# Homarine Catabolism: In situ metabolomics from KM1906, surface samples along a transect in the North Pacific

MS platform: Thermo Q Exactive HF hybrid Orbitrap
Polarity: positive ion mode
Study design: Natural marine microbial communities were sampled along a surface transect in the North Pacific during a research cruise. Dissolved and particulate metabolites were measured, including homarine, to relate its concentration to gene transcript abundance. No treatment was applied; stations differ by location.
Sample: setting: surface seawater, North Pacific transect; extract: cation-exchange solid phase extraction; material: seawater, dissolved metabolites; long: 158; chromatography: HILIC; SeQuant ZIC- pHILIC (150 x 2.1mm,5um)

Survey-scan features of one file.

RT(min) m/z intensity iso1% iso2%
7.58 172.116 1.1e5 - -
7.62 171.113 9.5e5 - -
7.76 139.143 1.2e5 - -
7.89 124.087 4.9e5 - -
7.89 139.143 1.3e5 - -
7.90 140.034 4.2e5 7 -
7.92 127.050 1.9e5 10 -
7.92 119.069 1.1e5 - -
7.94 89.108 2.1e5 - -
7.94 167.154 1.5e5 - -
7.95 191.089 1.5e5 - -
7.97 208.116 1.7e5 11 -
7.97 102.128 1.4e5 - -
8.03 138.055 3.1e6 8 -
8.14 89.108 1.7e5 - -
8.22 112.062 3.0e5 - -
8.22 163.050 1.5e5 - -
8.23 118.065 1.6e6 - -
8.23 100.076 2.4e5 - -
8.23 89.108 1.8e5 - -
8.26 190.050 2.4e5 - -
8.26 130.159 1.3e5 - -
8.34 124.897 2.0e5 - -
8.39 126.895 2.0e5 - -
8.39 146.980 1.1e5 - -
8.42 156.057 9.7e4 - -
8.43 148.097 1.0e5 - -
8.46 162.112 1.0e6 7 -
8.46 200.112 1.0e5 - -
8.48 104.071 3.3e6 5 -
8.48 155.054 2.2e6 - -
8.48 177.036 4.1e5 6 -
8.50 122.081 2.0e6 5 -
8.50 190.107 5.4e5 - -
8.50 126.136 1.4e5 - -
8.54 118.065 1.5e6 - -
8.54 102.128 1.4e5 - -
8.54 139.050 9.5e4 - -
8.57 236.149 9.1e5 11 -
8.57 146.117 1.0e5 - -
8.60 121.032 3.3e6 4 4
8.64 140.034 2.4e5 7 -
8.64 80.132 1.8e5 - -
8.65 75.056 1.7e5 - -
8.65 165.058 1.3e5 - -
8.68 160.097 2.3e5 - -
8.68 180.102 1.5e5 - -
8.73 126.137 6.6e5 6 -
8.73 111.092 3.0e5 - -
8.74 80.132 2.3e5 - -
8.74 143.081 1.5e5 - -
8.79 96.081 2.0e5 - -
8.82 130.086 1.2e5 - -
8.84 64.016 2.2e5 - -
8.85 106.087 3.2e5 - -
8.88 100.076 2.0e5 - -
8.95 234.077 7.4e5 - -
8.96 128.954 5.4e5 - -
8.96 100.076 2.0e5 - -
8.96 87.092 1.8e5 - -
8.98 122.108 2.7e5 - -
8.98 64.016 2.2e5 - -
8.98 132.102 1.7e5 - -
9.02 155.081 1.1e6 7 -
9.02 77.110 1.1e5 - -
9.04 138.973 2.3e5 - -
9.04 62.982 1.7e5 - -
9.05 95.024 2.0e5 - -
9.05 278.903 1.6e5 - -
9.05 130.159 1.1e5 - -
9.07 105.074 1.7e5 - -
9.07 113.035 1.7e5 - -
9.09 100.076 2.2e5 - -
9.09 112.062 1.9e5 - -
9.12 70.066 3.2e5 - -
9.12 64.016 2.7e5 - -
9.16 116.071 1.6e6 5 -
9.16 121.102 1.9e5 - -
9.18 122.108 8.1e5 - -
9.18 86.061 2.9e5 - -
9.18 213.098 2.7e5 - -
9.20 123.115 3.6e6 6 -
9.20 194.118 2.8e5 14 -
9.20 77.110 2.1e5 6 -
9.20 96.081 1.9e5 - -
9.21 111.092 2.9e5 - -
9.23 102.128 1.6e5 - -
9.26 212.095 3.5e6 - -
9.27 75.056 2.0e5 - -
9.32 75.100 1.9e5 - -
9.34 82.945 1.6e5 - -
9.35 80.948 4.5e5 - -
9.35 152.071 4.2e5 9 -
9.35 87.092 1.6e5 - -
9.37 292.035 1.2e5 - -
9.37 140.959 9.8e4 - -
9.42 147.076 1.4e5 - -
9.54 189.950 1.2e5 - -
9.57 133.105 2.2e5 - -
9.57 191.948 1.0e5 - -
9.57 166.086 9.9e4 - -
9.59 132.102 3.4e6 0 -
9.62 75.056 2.1e5 - -
9.62 89.035 1.0e5 - -
9.65 100.076 2.2e5 - -
9.71 128.954 6.3e5 2 -
9.79 130.069 1.5e5 - -
9.81 111.092 2.3e5 - -
9.82 179.074 2.3e5 9 -
9.86 135.047 4.5e6 6 5
9.86 166.053 1.1e5 - -
9.90 160.133 9.4e5 9 -
9.90 169.072 7.0e5 7 4
9.90 191.054 2.9e5 6 -
9.92 146.117 3.3e5 - -
9.92 86.061 2.3e5 7 -
9.93 162.112 7.2e5 - -
9.93 128.954 6.7e5 - -
9.95 144.982 2.0e5 - -
9.95 100.040 1.2e5 - -
9.98 129.066 7.8e6 5 -
9.98 143.045 3.2e5 - -
9.99 75.100 1.9e5 - -
10.02 86.061 2.6e5 - -
10.06 236.149 3.3e6 11 1
10.07 100.076 2.1e5 - -
10.10 130.069 1.7e5 - -
10.13 96.081 1.5e5 - -
10.13 147.076 1.1e5 - -
10.18 275.991 9.8e4 - -
10.19 84.064 1.1e5 - -
10.19 204.053 1.1e5 - -
10.24 96.081 1.4e5 - -
10.27 111.092 1.9e5 - -
10.30 90.055 4.7e5 3 -
10.34 111.092 2.0e5 - -
10.41 134.081 1.0e5 - -
10.43 120.066 4.7e5 6 -
10.46 176.128 1.3e5 14 -
10.49 97.992 2.0e5 - -
10.63 61.040 2.2e5 - -
10.68 75.056 2.4e5 - -
10.73 86.061 1.9e5 - -
10.73 252.144 1.1e5 17 -
10.80 100.076 2.0e5 - -
10.88 130.047 7.4e5 3 4
10.88 174.011 3.7e5 - -
10.88 179.073 9.5e4 - -
10.90 157.074 3.5e5 8 -
10.90 152.029 3.3e5 - -
10.90 309.041 1.6e5 - -
10.93 132.066 1.2e5 - -
10.96 90.055 3.7e5 - -
10.97 93.074 2.1e6 - -
10.99 137.038 1.4e5 - -
11.04 132.077 4.5e6 4 1
11.16 209.048 2.9e5 9 -
11.16 356.880 1.3e5 - -
11.18 156.991 1.8e5 - -
11.30 61.040 2.3e5 - -
11.32 130.050 1.9e5 10 -
11.36 147.076 3.0e5 7 -
11.36 130.050 1.9e5 9 -
11.41 112.062 2.5e5 - -
11.41 146.092 1.1e5 - -
11.41 212.074 9.4e4 - -
11.46 124.087 3.7e5 - -
11.46 75.056 2.4e5 - -
11.46 100.112 1.7e5 - -
11.46 86.061 1.6e5 - -
11.49 62.061 9.2e5 - -
11.49 64.016 3.9e5 - -
11.49 60.064 2.0e5 - -
11.49 98.072 1.6e5 - -
11.50 376.041 1.2e5 - -
11.50 84.064 1.1e5 - -
11.54 141.047 1.6e5 - -
11.55 353.055 3.5e6 12 2
11.55 375.037 1.0e6 - -
11.55 431.033 5.0e5 17 5
11.55 453.015 4.2e5 17 4
11.55 397.019 3.2e5 16 -
11.55 474.997 1.4e5 16 -
11.55 352.058 1.0e5 - -
11.57 367.094 2.1e5 - -
11.58 100.112 2.2e5 - -
11.60 97.992 2.5e5 - -
11.64 90.055 7.9e5 4 -
11.69 61.040 2.4e5 - -
11.75 97.992 2.9e5 - -
11.75 86.061 1.4e5 - -
11.78 120.003 1.8e5 - -
11.80 106.050 1.4e5 - -
11.82 75.056 2.5e5 - -
11.83 76.040 1.1e6 2 -
11.86 86.061 1.3e5 - -
11.88 365.105 1.4e5 - -
12.02 148.060 4.2e5 - -
12.03 130.050 1.0e5 - -
12.08 123.040 1.4e5 - -
